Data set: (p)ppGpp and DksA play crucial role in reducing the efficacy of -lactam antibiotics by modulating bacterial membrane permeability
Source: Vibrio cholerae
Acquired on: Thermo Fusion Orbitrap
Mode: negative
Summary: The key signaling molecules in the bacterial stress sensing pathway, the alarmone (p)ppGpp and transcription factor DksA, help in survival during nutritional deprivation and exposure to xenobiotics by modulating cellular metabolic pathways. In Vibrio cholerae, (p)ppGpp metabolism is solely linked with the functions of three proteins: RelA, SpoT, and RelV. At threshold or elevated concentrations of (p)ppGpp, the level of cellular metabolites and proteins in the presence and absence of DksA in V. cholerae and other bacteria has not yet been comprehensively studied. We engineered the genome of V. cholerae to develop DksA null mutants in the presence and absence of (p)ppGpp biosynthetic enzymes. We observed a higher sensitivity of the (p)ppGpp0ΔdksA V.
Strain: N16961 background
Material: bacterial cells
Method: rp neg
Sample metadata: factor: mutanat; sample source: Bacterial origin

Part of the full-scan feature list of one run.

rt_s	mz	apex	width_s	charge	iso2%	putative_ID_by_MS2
3	190.928	3.1e6	10	1	-
3	146.938	2.3e6	8	1	-
3	336.859	1.4e6	6	-	-
3	224.909	5.2e5	8	-	-
3	308.864	4.3e5	6	-	-
3	207.919	4.3e5	10	-	-
3	102.949	3.3e5	8	-	-
3	307.856	2.6e5	6	-	-
3	188.933	1.8e5	10	-	-
3	352.854	1.7e5	6	-	-
3	163.929	1.6e5	8	-	-
3	144.943	1.4e5	8	-	-
3	338.859	1.2e5	6	-	-
3	189.932	1.1e5	15	-	-
3	180.919	9.5e4	8	-	-
3	420.841	8.6e4	8	-	-
3	321.872	8.1e4	8	-	-
3	103.920	8.1e4	10	-	-
3	349.867	7.4e4	10	-	-
3	324.846	6.7e4	6	-	-
3	191.929	6.6e4	11	-	-
3	145.942	6.5e4	20	-	-
3	147.939	4.4e4	10	-	-
5	241.899	3.6e5	15	-	-
21	134.865	8.4e4	21	-	-
23	132.868	1.4e5	21	-	-
23	256.955	6.4e4	28	-	-
23	96.960	5.9e4	19	-	-
23	134.866	5.3e4	21	-	-
23	136.863	3.5e4	21	-	-
26	243.899	1.3e5	12	-	-
26	146.923	9.5e4	25	-	-
26	245.895	5.4e4	12	-	-
26	194.924	4.7e4	27	-	-
26	226.909	4.0e4	14	-	-
26	303.914	3.5e4	16	-	-
28	235.926	5.3e5	16	1	2
28	145.931	1.8e5	16	-	-
28	117.929	8.2e4	16	-	-
28	239.903	8.1e4	14	-	-
28	285.909	6.4e4	12	-	-
28	252.916	4.5e4	12	-	-
28	148.919	3.6e4	23	-	-
28	233.931	3.6e4	16	-	-
30	116.928	7.0e5	16	-	-
30	207.931	2.7e5	16	1	-
30	114.934	3.4e4	16	-	-
31	174.956	1.2e6	7	-	-
31	158.978	1.0e6	7	1	16
31	130.983	1.7e5	7	-	-
31	191.946	1.4e5	5	-	-
31	115.921	9.6e4	7	-	-
31	275.906	8.7e4	5	-	-
31	225.897	7.6e4	11	-	-
31	215.869	6.9e4	9	-	-
31	164.927	6.1e4	5	-	-
31	365.884	5.1e4	9	-	-
31	100.933	4.2e4	7	-	-
31	192.959	4.1e4	5	-	-
31	304.909	4.0e4	5	-	-
31	217.866	4.0e4	9	-	-
31	173.926	3.5e4	7	-	-
31	197.902	3.5e4	11	-	-
33	226.966	4.3e5	7	-	-
33	242.944	3.6e5	5	-	-
33	129.976	2.3e5	7	-	-
35	112.985	8.2e6	7	1	-
35	248.961	4.8e6	5	-	-
35	316.948	4.0e6	5	-	-
35	180.973	1.5e6	5	-	-
37	102.957	3.5e6	5	-	-
37	104.954	1.2e6	5	-	-
37	170.944	3.6e5	9	-	-
37	164.957	2.0e5	7	-	-
37	128.959	7.1e4	5	-	-
39	270.798	1.6e6	5	-	-
39	118.931	5.8e4	9	-	-
40	92.928	8.3e6	5	-	-
40	94.925	5.5e6	5	-	-
40	268.801	2.5e6	5	-	-
40	152.884	1.6e6	5	-	-
40	150.887	1.5e6	5	-	-
40	266.804	1.5e6	5	-	-
40	210.842	1.2e6	5	-	-
40	208.845	9.2e5	5	-	-
40	96.922	8.6e5	5	-	-
40	212.839	6.0e5	5	-	-
40	154.881	5.4e5	5	-	-
40	154.928	5.2e5	9	-	-
40	108.902	3.6e5	7	-	-
40	110.899	2.6e5	7	-	-
40	212.887	2.6e5	7	-	-
40	270.846	1.6e5	9	-	-
40	272.843	1.5e5	7	-	-
40	328.804	1.1e5	5	-	-
42	80.975	3.1e6	7	1	45
42	204.005	1.7e6	5	-	-
42	134.895	8.1e5	5	-	-
42	225.987	6.0e5	5	-	-
42	206.002	5.8e5	5	-	-
42	132.946	4.3e5	7	-	-
42	160.842	3.1e5	21	-	-
42	162.839	3.0e5	19	-	-
42	136.892	2.5e5	5	-	-
42	153.869	2.3e5	5	-	-
42	156.925	1.7e5	9	-	-
42	174.840	1.7e5	7	-	-
42	172.843	1.5e5	7	-	-
42	155.866	1.5e5	5	-	-
42	134.943	1.4e5	7	-	-
42	168.028	1.2e5	5	-	-
42	316.981	9.4e4	7	-	-
42	164.836	9.0e4	9	-	-
42	135.895	8.7e4	5	-	-
42	176.837	6.3e4	5	-	-
42	216.929	5.9e4	7	-	-
42	228.965	5.3e4	14	-	-
42	136.918	3.6e4	9	-	-
44	146.046	1.2e7	7	1	-	C5H8NO4-
44	197.808	6.7e6	11	-	-
44	195.811	5.3e6	9	-	-
44	199.805	3.3e6	9	1	23
44	96.969	9.3e5	11	-	-	H2O4P-
44	128.035	8.3e5	7	-	-
44	259.023	6.9e5	7	1	-
44	217.049	6.8e5	5	-	-
44	266.005	5.1e5	5	-	-
44	215.033	4.3e5	7	-	-
44	171.006	4.1e5	9	-	-	C3H8O6P-
44	245.043	4.0e5	7	-	-	C6H14O8P-
44	102.056	3.9e5	7	-	-
44	193.816	3.1e5	11	-	-
44	219.046	2.4e5	7	-	-
44	174.088	2.4e5	5	-	-
44	237.062	2.3e5	7	-	-	C8H13O8-
44	229.012	2.3e5	7	-	-	C5H10O8P-
44	300.049	1.5e5	7	-	-	C8H15NO9P-
44	198.808	1.5e5	9	-	-
44	217.030	1.4e5	7	-	-
44	194.947	1.2e5	7	-	-
44	196.811	1.1e5	9	-	-
44	78.959	1.1e5	12	-	-
44	168.991	8.0e4	11	-	-
44	126.905	7.4e4	7	-	-
44	181.072	6.3e4	11	-	-
44	203.799	6.2e4	9	-	-
44	162.842	5.6e4	9	-	-
44	221.835	3.6e4	7	-	-
46	213.017	1.3e5	7	-	-	C5H10O7P-
46	565.048	1.2e5	14	1	-	Uridine diphosphate glucose, C15H24N2O17P2 [M-H]-
46	290.100	9.5e4	5	-	-
46	179.056	5.2e4	7	-	-
46	164.839	5.2e4	7	-	-
47	606.075	7.3e5	11	-	-
47	233.078	5.6e5	7	-	-
47	177.040	3.9e5	5	-	-	2-keto-3-deoxy-d-gluconic acid, C6H10O6 [M-H]-
47	173.057	1.8e5	5	-	-
47	435.044	1.2e5	7	1	59
47	256.060	1.1e5	7	-	-
47	199.038	9.3e4	5	-	-
47	255.060	4.1e4	7	-	-
47	205.083	3.5e4	9	-	-
49	377.086	2.6e6	7	1	32
49	387.115	2.2e6	7	1	-
49	558.065	1.7e6	9	1	4	C15H22N5O14P2-
49	322.045	9.2e5	7	1	1
49	341.109	5.7e5	7	1	-
49	105.019	1.8e5	7	-	-
49	549.168	1.7e5	5	-	-
49	439.086	1.5e5	7	-	-
49	426.022	1.4e5	11	1	-
49	618.086	1.3e5	7	1	6	C17H26N5O16P2-
49	404.105	1.3e5	7	-	-
49	87.009	1.0e5	60	-	-
49	711.221	9.7e4	7	1	-
49	149.045	7.8e4	5	-	-
49	445.073	7.5e4	7	-	-
49	687.107	6.4e4	7	1	-
49	459.045	5.9e4	7	-	-
49	201.088	5.6e4	5	-	-
49	465.974	4.4e4	7	-	-
49	863.245	4.0e4	5	-	-
49	304.115	3.8e4	7	-	-
49	380.003	3.8e4	5	-	-
49	665.215	3.5e4	7	-	-
51	323.029	1.7e6	7	1	-
51	460.205	8.4e4	7	-	-
51	580.047	6.9e4	12	1	-
51	455.102	6.4e4	7	-	-
51	203.082	5.8e4	18	-	-
51	247.094	5.8e4	7	1	-
51	224.827	4.8e4	19	-	-
51	217.083	4.7e4	7	-	-
51	482.102	4.0e4	11	-	-
51	380.987	3.5e4	7	-	-
51	227.894	3.4e4	28	-	-
53	155.010	1.1e5	7	-	-
53	220.814	8.8e4	9	-	-
53	218.817	8.4e4	7	-	-
53	275.089	6.2e4	21	1	-
53	191.020	6.2e4	14	-	-
53	259.876	6.2e4	9	-	-
53	161.850	5.3e4	16	-	-
53	125.873	4.5e4	27	-	-
53	222.830	4.1e4	19	-	-
54	133.014	1.9e6	12	1	1	C4H5O5-
54	205.840	3.6e5	23	1	101
54	338.989	1.8e5	55	1	-	C6H13O12P2-
54	115.004	1.7e5	12	-	-
54	209.834	1.2e5	23	-	-
54	215.869	9.1e4	30	-	-
54	221.903	9.0e4	12	-	-
54	190.973	9.0e4	9	-	-
54	257.879	8.2e4	9	-	-
54	163.847	4.7e4	23	-	-
54	119.947	3.7e4	80	-	-
56	257.819	2.9e5	16	-	-
56	255.822	2.7e5	18	-	-
56	225.897	1.1e5	28	-	-
56	259.816	9.3e4	18	-	-
56	217.866	6.0e4	30	-	-
56	197.902	4.8e4	27	-	-
58	219.845	6.1e4	25	-	-
58	221.843	4.2e4	23	-	-
58	146.938	4.1e4	11	-	-
58	217.992	3.6e4	11	-	-
58	201.002	3.6e4	11	-	-
60	231.932	1.4e5	78	1	-
62	145.014	2.0e5	14	1	-
62	460.205	6.0e4	9	-	-
63	112.985	2.5e6	7	1	-
63	101.024	8.3e4	18	1	-
63	68.996	6.0e4	7	-	-
63	189.858	5.2e4	250	-	-
63	245.114	4.8e4	9	-	-
65	190.928	8.7e4	358	-	-
65	192.929	5.3e4	76	-	-
65	146.923	4.4e4	48	-	-
67	96.960	1.3e5	179	-	-
67	129.976	5.1e4	19	-	-
69	347.040	4.6e5	21	1	-	Inosine-5'-monophosphate, C10H13N4O8P [M-H]-
69	146.938	5.9e4	142	-	-
69	134.047	4.8e4	18	-	-
70	346.056	2.8e6	18	1	1
70	362.051	9.8e5	9	1	1
70	150.042	4.1e5	9	1	-	C5H5N5O [M-H]-
70	414.043	1.7e5	16	1	-	C11H14N5NaO9P-
70	444.973	4.7e4	16	-	-
70	347.053	4.6e4	16	-	-
70	384.033	4.4e4	9	1	-
70	218.030	3.6e4	7	-	-
72	116.928	5.1e5	193	-	-
72	111.020	2.9e5	11	1	6
72	215.067	1.0e5	14	-	-
72	247.094	9.3e4	16	1	-	C9H15N2O6-
72	267.072	3.5e4	11	-	-
74	117.929	5.7e4	120	1	-
76	89.024	1.7e6	9	1	-
76	157.012	2.2e5	9	1	-
76	233.947	1.4e5	9	-	-
76	201.038	8.6e4	7	-	-
76	174.002	8.3e4	9	-	-
76	213.889	7.7e4	9	-	-
76	215.886	5.8e4	9	-	-
76	231.968	5.4e4	7	-	-
76	146.983	4.6e4	9	-	-
76	188.949	3.4e4	7	-	-
77	306.077	7.0e4	12	1	-
79	174.041	1.0e5	14	1	-
81	678.096	6.7e4	18	1	9
81	137.036	4.2e4	12	-	-
83	363.035	3.5e4	11	-	-
85	122.025	6.5e5	9	1	-
85	147.030	5.0e5	11	1	-
85	190.012	1.4e5	9	-	-	C7H5NNaO4-
85	129.019	9.7e4	11	1	-
85	207.002	9.2e4	9	-	-
85	312.953	3.7e4	7	-	-
85	282.866	3.5e4	7	-	-
85	342.878	3.5e4	7	-	-
90	214.880	4.8e4	46	-	-
93	245.895	4.1e4	18	-	-
95	191.020	1.6e6	14	1	1	Citric acid, C6H8O7 [M-H]-
95	289.937	2.0e5	14	-	-
95	111.009	9.5e4	14	-	-
95	259.007	4.3e4	14	-	-	C7H8NaO9-
97	243.899	9.0e4	21	-	-
100	215.868	8.7e4	34	-	-
100	207.837	6.2e4	50	-	-
100	205.840	6.1e4	42	-	-
102	235.926	5.4e5	203	1	2
102	217.866	4.9e4	34	-	-
102	265.851	4.5e4	50	-	-
102	352.854	3.4e4	165	-	-
104	135.031	8.7e5	9	-	-	C5H3N4O-
104	285.909	6.0e4	198	-	-
104	252.916	5.0e4	175	-	-
104	203.019	4.7e4	9	-	-	C6H4N4NaO3-
104	233.931	3.8e4	203	-	-
104	196.023	3.6e4	12	-	-
106	128.035	4.6e5	12	1	-
106	145.931	1.8e5	179	1	-
106	239.903	8.0e4	218	-	-
108	158.978	4.1e4	58	-	-
108	146.923	3.7e4	51	-	-
109	207.931	2.7e5	180	1	-
111	122.025	6.0e4	7	-	-
113	199.981	8.8e4	11	-	-
115	115.004	1.3e6	11	1	1	C4H3O4-
115	182.991	1.5e5	11	1	-	C5H4NaO6-
115	71.014	1.1e5	11	-	-
115	305.932	5.0e4	11	-	-
115	275.845	3.8e4	9	-	-
115	277.842	3.5e4	9	-	-
120	206.973	1.0e5	278	-	-
122	96.969	6.4e4	18	-	-
122	122.025	6.0e4	16	-	-
122	205.840	5.8e4	9	-	-
123	246.017	4.7e5	9	1	-
123	330.061	1.5e5	18	1	-	Deoxyadenosine monophosphate, C10H14N5O6P [M-H]-
123	129.976	9.5e4	51	-	-
123	93.008	4.5e4	117	-	-
131	117.019	5.6e6	9	1	1
131	73.029	4.7e5	9	1	-
131	257.028	2.7e5	9	1	-
131	201.997	2.2e5	9	-	-
131	185.007	1.9e5	9	1	-
131	261.942	1.7e5	9	1	-
131	279.858	1.3e5	9	-	-
131	277.861	1.3e5	9	-	-
131	241.884	1.2e5	9	-	-
131	99.009	1.1e5	9	-	-
131	287.958	9.6e4	7	-	-
131	206.989	8.6e4	11	-	-
131	243.881	8.5e4	9	1	-
131	279.010	5.6e4	9	-	-
131	216.944	5.1e4	9	-	-
131	281.855	4.5e4	9	-	-
131	311.924	4.2e4	9	-	-
131	200.972	3.5e4	9	-	-
132	174.978	4.6e4	11	-	-
134	214.880	4.8e4	111	-	-
136	187.861	8.0e4	253	-	-
136	197.808	5.4e4	12	-	-
139	122.025	6.1e4	25	-	-
139	217.866	4.5e4	101	-	-
141	96.969	5.2e4	30	-	-
141	158.978	4.4e4	35	-	-
143	205.840	6.1e4	94	-	-
145	75.009	2.2e5	182	-	-
145	178.978	1.3e5	267	-	-
145	346.056	3.5e4	23	-	-
145	248.054	3.5e4	11	-	-
148	243.062	1.2e5	12	1	-	C9H11N2O6-
148	289.068	9.7e4	12	1	-
148	306.058	5.1e4	12	1	-
154	192.929	3.8e4	21	-	-
155	215.868	7.4e4	99	-	-
155	207.837	7.3e4	97	-	-
157	256.955	5.4e4	244	-	-
157	119.947	3.5e4	12	-	-
159	122.025	5.9e4	32	-	-
166	96.969	5.0e4	32	-	-
166	101.024	3.4e4	30	-	-
173	119.947	3.4e4	12	-	-
175	321.050	4.5e4	18	1	-	C10H14N2O8P-
175	192.929	3.5e4	23	-	-
177	257.078	2.0e5	14	1	-	C10H13N2O6-
177	93.008	4.9e4	23	-	-
178	133.050	9.7e4	9	-	-
178	161.045	3.6e4	12	-	-
184	611.145	1.6e5	25	1	8
189	119.947	3.7e4	23	-	-
189	82.972	3.6e4	94	-	-
194	265.851	4.4e4	195	-	-
200	122.025	5.2e4	18	-	-
203	145.050	1.4e5	9	1	-
210	93.008	4.4e4	21	-	-
210	117.929	3.9e4	94	-	-
212	146.938	5.2e4	44	-	-
212	119.947	4.1e4	19	-	-
214	282.085	1.3e5	7	1	-
215	96.969	4.4e4	27	-	-
217	87.009	8.0e4	239	-	-
219	122.025	5.6e4	11	-	-
219	101.024	3.5e4	28	-	-
226	145.051	6.8e5	7	1	-	C6H9O4-
226	524.627	1.2e5	19	-	-
226	213.038	8.4e4	7	-	-
226	115.040	8.1e4	11	-	-
230	122.025	4.8e4	12	-	-
230	93.008	4.6e4	23	-	-
231	312.095	4.6e5	5	-	-
231	329.085	1.2e5	5	-	-
231	134.047	5.5e4	42	-	-
231	525.128	4.8e4	19	-	-
231	117.019	3.8e4	174	-	-
233	147.066	4.3e5	7	-	-
233	245.114	2.4e5	7	-	-	Val-Glu, C10H18N2O5 [M-H]-
235	267.074	3.2e6	7	1	-
